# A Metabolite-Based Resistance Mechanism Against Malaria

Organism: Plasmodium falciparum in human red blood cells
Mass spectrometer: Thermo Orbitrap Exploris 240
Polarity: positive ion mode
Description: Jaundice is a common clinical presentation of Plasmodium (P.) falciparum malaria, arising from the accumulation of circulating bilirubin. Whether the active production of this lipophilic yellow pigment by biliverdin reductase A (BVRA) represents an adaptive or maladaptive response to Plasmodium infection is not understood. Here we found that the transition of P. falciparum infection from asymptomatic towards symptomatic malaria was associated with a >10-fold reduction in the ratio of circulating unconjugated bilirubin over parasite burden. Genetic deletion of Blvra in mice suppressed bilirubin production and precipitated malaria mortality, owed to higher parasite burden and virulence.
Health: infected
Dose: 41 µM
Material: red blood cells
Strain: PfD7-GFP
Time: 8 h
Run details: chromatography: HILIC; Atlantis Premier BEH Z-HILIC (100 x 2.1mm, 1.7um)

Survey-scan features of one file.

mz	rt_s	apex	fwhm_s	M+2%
799.7359	843	7.5e4	8	-
796.2098	844	2.2e5	9	-
375.3211	844	1.3e5	87	-
793.9968	844	9.4e4	14	-
142.9478	844	7.1e4	71	-
894.1726	844	6.3e4	7	-
797.5272	844	1.9e5	5	-
842.8335	844	1.3e5	6	-
850.3367	844	1.0e5	18	-
891.5245	844	9.7e4	5	-
894.3476	844	8.8e4	10	-
795.4202	844	8.8e4	15	-
889.5269	844	7.5e4	18	-
891.7075	844	6.5e4	7	-
885.4647	844	6.3e4	19	-
794.5769	845	9.0e4	9	-
840.4988	846	2.8e5	5	-
796.1036	846	2.0e5	5	-
842.9999	846	1.6e5	6	-
896.6447	846	1.4e5	20	-
839.7759	846	1.3e5	18	-
721.4303	846	1.1e5	18	-
839.3861	846	1.1e5	13	-
838.6085	846	1.1e5	8	-
756.4505	846	1.1e5	12	-
794.6303	846	1.0e5	11	-
891.7630	846	9.8e4	10	-
882.2407	846	9.7e4	6	-
839.6094	846	9.1e4	5	-
847.9392	846	7.7e4	10	-
837.8864	846	7.7e4	15	-
796.3155	847	2.2e5	9	-
721.5259	847	1.5e5	10	-
841.9452	847	9.7e4	9	-
885.7435	847	8.2e4	9	-
894.0519	847	7.3e4	5	-
795.8934	847	6.6e4	12	-
222.0289	847	6.2e4	49	-
794.9958	847	5.8e4	9	-
838.5542	847	5.7e4	6	-
